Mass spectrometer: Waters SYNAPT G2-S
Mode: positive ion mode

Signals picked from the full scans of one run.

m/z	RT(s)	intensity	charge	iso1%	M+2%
666.602	844	2.8e4	1	43	-
795.630	844	2.0e4	1	48	-
495.266	844	1.8e4	-	-	-
733.536	844	1.7e4	1	50	28
717.562	844	1.6e4	1	47	-
629.551	844	1.5e4	-	-	-
522.597	847	1.0e5	1	35	7
593.599	847	7.0e4	1	37	-
283.263	847	2.4e4	-	-	-
731.578	847	1.9e4	1	46	-
692.618	847	1.8e4	1	47	-
309.279	847	1.5e4	-	-	-
832.241	853	1.6e5	1	73	62
647.458	853	1.3e5	1	42	-
668.617	853	3.4e4	1	43	20
750.407	853	2.9e4	-	-	-
694.633	853	2.9e4	1	46	-
761.574	856	2.1e4	1	46	-
696.648	856	2.1e4	-	-	-
745.593	856	2.0e4	1	50	-
467.373	856	1.9e4	1	33	-
311.295	856	1.7e4	-	-	-
740.638	856	1.6e4	1	53	-
550.628	859	1.1e6	1	31	5
624.628	859	2.6e4	1	46	-
663.454	862	2.0e5	1	43	10
705.501	862	8.8e4	1	46	14
607.390	862	4.1e4	1	44	-
579.533	862	3.4e4	-	-	-
551.329	862	3.1e4	1	35	-
619.526	862	2.1e4	1	37	-
685.435	862	1.9e4	1	56	-
813.599	862	1.7e4	1	45	-
727.482	862	1.5e4	1	67	-
605.547	865	3.4e4	1	39	-
645.540	865	2.8e4	1	40	-
684.203	865	2.0e4	1	65	49
670.611	868	2.5e5	-	-	-
630.617	868	2.5e5	-	-	-
721.593	868	1.6e4	1	62	-
310.310	873	6.7e4	1	19	-
594.586	873	3.1e4	1	38	-
719.522	873	2.5e4	1	48	19
328.321	873	2.2e4	1	24	-
906.259	879	1.8e5	1	83	74
621.487	879	4.7e4	-	-	-
599.506	879	3.7e4	-	-	-
565.566	879	2.9e4	-	-	-
661.535	879	2.6e4	1	41	-
383.317	879	2.6e4	1	27	-
656.582	879	2.2e4	1	48	-
677.510	879	2.1e4	1	43	-
587.548	879	1.5e4	-	-	-
682.599	882	1.6e4	-	-	-
687.552	882	1.5e4	-	-	-
789.603	888	1.6e4	1	49	34
607.565	894	2.8e4	1	42	-
647.557	894	1.8e4	-	-	-
980.278	902	1.5e5	1	92	85
632.633	902	2.1e4	-	-	-
672.626	902	1.6e4	-	-	-
904.831	905	3.0e4	1	62	-
930.848	908	2.9e4	1	60	-
689.568	908	2.2e4	1	45	-
411.347	908	2.0e4	1	29	-
705.540	908	1.9e4	1	45	-
684.613	908	1.8e4	1	46	-
731.560	908	1.5e4	1	49	-
715.583	908	1.5e4	1	54	-
741.600	911	1.5e4	1	49	-
729.599	917	1.6e4	1	54	-
1054.298	920	2.0e5	1	102	100
906.848	920	4.4e4	1	62	-
755.615	923	2.5e4	1	51	-
771.590	923	2.3e4	1	57	-
750.660	923	2.3e4	1	48	-
932.863	926	4.2e4	1	60	-
929.721	926	3.6e4	1	56	-
717.598	926	3.4e4	1	45	-
913.742	926	2.9e4	1	60	-
733.572	926	2.8e4	1	50	-
908.790	926	1.8e4	-	-	-
797.607	926	1.7e4	1	56	-
781.630	926	1.6e4	1	52	-
573.488	931	8.1e4	-	-	-
743.615	931	6.3e4	1	47	-
738.660	931	6.1e4	1	47	-
759.590	931	5.2e4	1	48	-
712.645	931	2.8e4	1	46	-
958.879	931	2.3e4	1	60	-
439.377	931	1.9e4	1	31	-
776.676	931	1.7e4	1	51	-
599.503	934	1.5e6	-	-	-
764.675	934	1.3e5	1	46	-
601.512	934	9.4e4	-	-	-
533.529	934	7.8e4	1	36	-
649.613	934	1.8e4	1	49	-
465.393	934	1.6e4	-	-	-
842.704	934	1.5e4	-	-	-
1128.317	937	1.6e5	1	111	110
769.631	937	8.7e4	1	48	-
785.605	937	7.0e4	1	48	-
507.513	937	3.8e4	-	-	-
625.519	937	2.7e4	-	-	-
726.660	937	2.6e4	1	47	-
731.613	937	2.3e4	1	52	-
747.587	937	1.7e4	1	48	-
790.692	940	9.0e4	1	46	-
795.647	940	7.1e4	1	49	-
811.621	940	6.4e4	1	51	-
934.879	940	2.9e4	-	-	-
752.676	943	1.1e5	1	45	-
757.631	943	9.6e4	1	48	-
773.606	943	7.8e4	1	49	-
519.441	943	6.9e4	1	32	-
479.409	943	1.8e4	1	38	-
778.691	946	2.1e5	1	47	-
783.647	946	1.6e5	1	47	-
799.622	946	1.3e5	1	47	-
663.628	946	3.5e4	1	43	-
816.706	946	3.0e4	1	54	-
894.754	946	2.0e4	-	-	-
821.663	946	2.0e4	1	57	-
837.637	946	1.9e4	1	54	-
856.723	946	1.7e4	1	72	36
960.895	946	1.6e4	-	-	-
899.710	946	1.5e4	1	58	-
601.518	949	9.6e4	1	35	-
745.631	949	7.0e4	1	46	13
927.662	949	2.3e4	-	-	-
627.534	949	2.1e4	-	-	-
521.529	949	2.1e4	1	41	-
547.544	949	1.6e4	1	40	-
788.895	952	1.9e5	1	59	-
804.706	952	1.1e5	1	50	-
740.676	952	8.2e4	1	47	13
533.456	952	7.8e4	1	33	-
809.662	952	7.4e4	1	50	-
825.637	952	6.5e4	1	50	-
467.409	952	6.2e4	1	29	-
761.604	952	5.1e4	1	48	19
766.691	955	3.8e5	1	45	-
771.647	955	3.0e5	1	44	-
787.621	955	2.4e5	1	42	-
493.424	955	1.1e5	1	30	-
830.721	955	2.6e4	1	57	-
677.644	955	2.2e4	1	48	-
977.798	955	2.0e4	1	66	-
835.679	955	1.8e4	1	51	-
851.653	955	1.7e4	1	55	-
792.708	959	7.5e5	1	45	-
797.663	959	3.8e5	1	42	-
813.637	959	2.7e5	1	47	-
754.692	959	1.4e5	1	45	11
759.647	959	8.7e4	1	47	12
775.620	959	6.4e4	1	49	19
818.722	963	4.5e5	1	47	-
547.472	963	3.3e5	1	34	-
823.678	963	2.0e5	1	48	-
839.653	963	1.8e5	1	51	-
896.770	963	1.0e5	1	56	-
481.425	963	7.8e4	1	30	6
917.700	963	4.4e4	1	58	32
901.725	963	4.1e4	1	61	-
879.743	963	2.5e4	-	-	-
562.563	963	1.9e4	-	-	-
713.679	963	1.7e4	-	-	-
780.707	966	7.0e5	1	42	-
785.663	966	3.5e5	1	47	-
801.636	966	2.8e5	1	44	-
507.441	966	1.5e5	1	29	-
844.739	966	1.1e5	1	54	-
849.693	966	4.9e4	1	59	-
865.667	966	4.8e4	1	55	-
535.543	966	4.7e4	1	37	-
870.752	966	3.5e4	1	63	-
875.707	966	1.7e4	1	61	-
891.678	966	1.6e4	1	58	-
806.723	969	1.2e6	1	42	-
535.472	969	7.3e5	1	32	-
811.678	969	5.1e5	1	46	-
827.653	969	3.8e5	1	48	-
691.659	969	2.4e4	1	48	-
965.838	969	1.6e4	1	62	-
768.707	972	5.0e5	1	43	10
832.739	972	3.9e5	1	49	-
495.441	972	3.8e5	1	30	5
773.662	972	2.6e5	1	46	11
789.637	972	1.9e5	1	45	15
561.488	972	1.6e5	1	35	-
837.693	972	1.6e5	1	49	-
853.668	972	1.4e5	1	52	-
794.723	975	2.1e6	1	49	-
799.678	975	8.6e5	1	49	-
521.456	975	7.2e5	1	29	-
815.652	975	6.1e5	1	47	-
858.755	975	5.9e4	1	55	-
863.710	975	2.5e4	1	57	-
818.659	975	2.5e4	-	-	-
549.559	975	2.3e4	-	-	-
879.684	975	2.2e4	1	58	-
625.539	975	1.6e4	-	-	-
820.739	978	2.5e6	1	45	-
825.695	978	8.4e5	1	48	-
841.668	978	6.7e5	1	49	16
1005.832	978	5.5e4	1	60	20
285.242	978	2.8e4	1	20	-
1021.805	978	1.7e4	1	66	-
846.754	981	9.3e5	1	53	-
782.723	981	6.3e5	1	45	10
509.457	981	4.9e5	1	28	4
851.710	981	3.1e5	1	51	-
898.785	981	3.0e5	-	-	-
867.684	981	2.8e5	1	50	-
872.770	981	2.6e5	1	54	-
787.679	981	2.4e5	1	47	11
803.652	981	1.8e5	1	45	16
903.743	981	9.0e4	1	58	-
919.716	981	8.7e4	1	57	-
877.725	981	7.8e4	1	54	-
893.699	981	6.8e4	1	60	-
599.503	981	5.9e4	1	39	-
573.488	981	5.1e4	1	35	-
881.759	981	5.0e4	-	-	-
311.258	981	4.7e4	1	21	-
808.739	984	2.0e6	1	53	-
813.695	984	7.1e5	1	46	-
829.669	984	5.4e5	1	46	16
834.756	988	1.6e6	1	49	-
839.710	988	5.4e5	1	49	-
855.684	988	4.9e5	1	47	-
860.770	988	4.7e5	1	55	-
865.726	988	1.5e5	1	52	-
881.700	988	1.3e5	1	53	-
563.575	988	3.8e4	1	40	-
299.258	988	3.8e4	1	20	-
589.592	988	3.7e4	-	-	-
523.472	991	1.9e6	1	30	4
796.739	991	1.6e6	1	49	9
801.694	991	5.3e5	1	47	11
817.668	991	4.0e5	1	47	15
886.786	991	5.8e4	1	57	-
891.742	991	1.8e4	-	-	-
907.716	991	1.7e4	-	-	-
822.754	995	3.7e6	1	50	-
549.487	995	1.8e6	1	32	-
827.709	995	8.8e5	1	50	-
843.684	995	7.4e5	1	47	-
900.801	995	7.1e5	1	54	-
601.519	995	3.4e5	1	34	-
931.793	995	5.5e4	1	59	-
1033.862	995	4.7e4	1	68	23
653.571	995	3.3e4	-	-	-
891.802	995	2.4e4	-	-	-
848.770	998	2.6e6	1	56	-
874.787	998	1.3e6	1	52	-
853.726	998	7.1e5	1	51	-
869.700	998	6.3e5	1	47	-
575.503	998	6.3e5	1	35	-
879.742	998	2.8e5	1	53	-
895.715	998	2.4e5	1	53	-
905.757	998	1.5e5	1	54	-
313.273	998	1.4e5	1	17	-
921.731	998	1.4e5	1	55	-
339.289	998	6.2e4	1	22	-
836.771	1001	2.1e6	1	50	-
537.488	1001	1.8e6	1	29	4
810.754	1001	1.4e6	1	49	10
815.710	1001	4.7e5	1	45	11
831.684	1001	3.3e5	1	47	16
577.590	1001	2.0e4	1	52	-
862.786	1004	1.3e6	1	53	-
563.503	1004	9.4e5	1	32	-
841.725	1004	6.8e5	1	50	-
857.700	1004	5.8e5	1	46	16
867.741	1004	3.8e5	1	50	-
883.714	1004	3.0e5	1	51	-
589.519	1004	1.3e5	1	37	-
327.289	1004	2.8e4	1	21	-
926.818	1004	2.8e4	1	64	-
888.801	1007	2.3e5	1	55	-
893.756	1007	7.6e4	1	57	-
909.730	1007	6.3e4	1	59	-
617.622	1007	3.0e4	-	-	-
535.508	1007	1.5e4	-	-	-
551.503	1010	3.2e6	1	37	5
850.785	1010	2.7e6	1	53	-
824.769	1010	2.2e6	1	52	11
577.519	1010	2.2e6	1	32	-
603.535	1010	1.6e6	1	32	-
902.816	1010	1.6e6	1	60	14
855.741	1010	7.5e5	1	48	-
829.725	1010	6.1e5	1	48	10
871.714	1010	5.9e5	1	48	-
845.699	1010	4.4e5	1	48	17
959.825	1010	5.6e4	1	62	-
653.571	1010	3.7e4	1	43	-
914.817	1010	2.9e4	1	60	-
919.833	1010	2.9e4	-	-	-
265.253	1010	2.4e4	-	-	-
1061.893	1010	1.5e4	1	69	-
876.802	1013	2.4e6	1	52	-
881.757	1013	5.9e5	1	48	-
897.731	1013	4.4e5	1	54	-
907.773	1013	3.5e5	1	52	-
923.746	1013	3.1e5	1	53	-
591.607	1013	3.6e4	-	-	-
341.305	1013	2.7e4	1	22	-
864.801	1017	9.9e5	1	53	-
838.785	1017	8.7e5	1	50	12
565.518	1017	7.9e5	1	32	5
843.741	1017	3.3e5	1	51	13
859.715	1017	2.7e5	1	47	16
928.833	1017	6.4e4	1	62	-
629.550	1017	2.1e4	1	45	-
949.761	1017	2.1e4	-	-	-
933.788	1017	2.0e4	-	-	-
890.817	1020	3.9e5	1	53	-
869.757	1020	3.4e5	1	53	-
591.534	1020	3.1e5	1	37	-
885.731	1020	2.9e5	1	49	-
369.351	1020	2.2e5	1	25	-
895.772	1020	1.3e5	1	63	-
911.746	1020	1.2e5	1	55	-
617.550	1020	3.3e4	1	45	-
537.525	1020	2.1e4	-	-	-
916.833	1023	6.9e4	1	59	-
563.540	1023	6.3e4	1	40	-
937.762	1023	2.6e4	-	-	-
921.788	1023	2.5e4	-	-	-
589.555	1023	2.5e4	-	-	-
942.848	1023	1.7e4	-	-	-
878.817	1026	1.2e6	1	49	-
579.534	1026	1.1e6	1	30	5
852.801	1026	9.4e5	1	52	12
605.550	1026	5.9e5	1	32	-
883.772	1026	3.8e5	1	56	-
857.756	1026	3.5e5	1	50	13
899.746	1026	3.0e5	1	51	19
873.730	1026	2.7e5	1	52	18
681.602	1026	2.5e4	-	-	-
551.539	1026	2.0e4	-	-	-
904.832	1030	6.1e5	1	56	-
909.789	1030	1.9e5	1	53	-
925.761	1030	1.7e5	1	55	-
930.848	1030	1.3e5	1	58	-
631.565	1030	6.3e4	1	41	-
935.803	1030	4.3e4	1	60	-
951.777	1030	4.3e4	1	59	-
577.555	1030	1.9e4	1	43	-
866.816	1033	2.5e5	1	51	13
871.771	1033	1.1e5	1	62	-
887.746	1033	9.1e4	1	54	-
956.864	1033	2.7e4	1	67	-
892.832	1036	3.2e5	1	54	-
593.549	1036	1.6e5	1	35	7
918.849	1036	1.3e5	1	60	-
897.787	1036	1.3e5	1	65	-
913.762	1036	1.2e5	1	56	-
619.566	1036	5.7e4	1	40	-
591.571	1039	6.5e4	1	39	-
647.596	1039	5.9e4	-	-	-
939.777	1039	5.7e4	-	-	-
923.803	1039	5.5e4	-	-	-
565.556	1039	4.4e4	1	42	-
944.863	1039	3.6e4	1	60	-
880.832	1042	3.8e5	1	52	13
885.786	1042	1.6e5	1	57	-
901.761	1042	1.3e5	1	53	22
633.581	1042	9.5e4	1	40	-
659.597	1042	2.7e4	1	45	-
579.570	1042	1.9e4	-	-	-
906.848	1046	3.9e5	1	54	-
932.864	1046	2.9e5	1	57	-
911.802	1046	1.5e5	1	58	-
927.778	1046	1.4e5	1	57	-
937.819	1046	1.0e5	1	58	-
953.793	1046	9.5e4	1	63	-
958.879	1046	7.7e4	1	61	-
963.833	1046	2.7e4	-	-	-
979.809	1046	2.7e4	-	-	-
984.895	1046	1.8e4	-	-	-
894.847	1049	2.1e5	1	52	-
899.801	1049	9.5e4	-	-	-
915.776	1049	8.3e4	-	-	-
621.581	1049	8.1e4	1	42	10
920.864	1052	4.0e5	1	59	-
946.880	1052	2.3e5	1	60	-
941.793	1052	1.6e5	1	56	-
925.819	1052	1.6e5	1	58	-
675.628	1052	1.4e5	-	-	-
951.834	1052	8.4e4	1	62	-
967.809	1052	8.4e4	1	63	-
593.586	1052	4.2e4	1	43	-
972.895	1052	3.5e4	1	64	-
648.600	1052	2.5e4	-	-	-
619.602	1052	2.4e4	-	-	-
651.619	1052	2.0e4	-	-	-
934.880	1058	7.8e5	1	55	-
908.864	1058	5.4e5	1	55	14
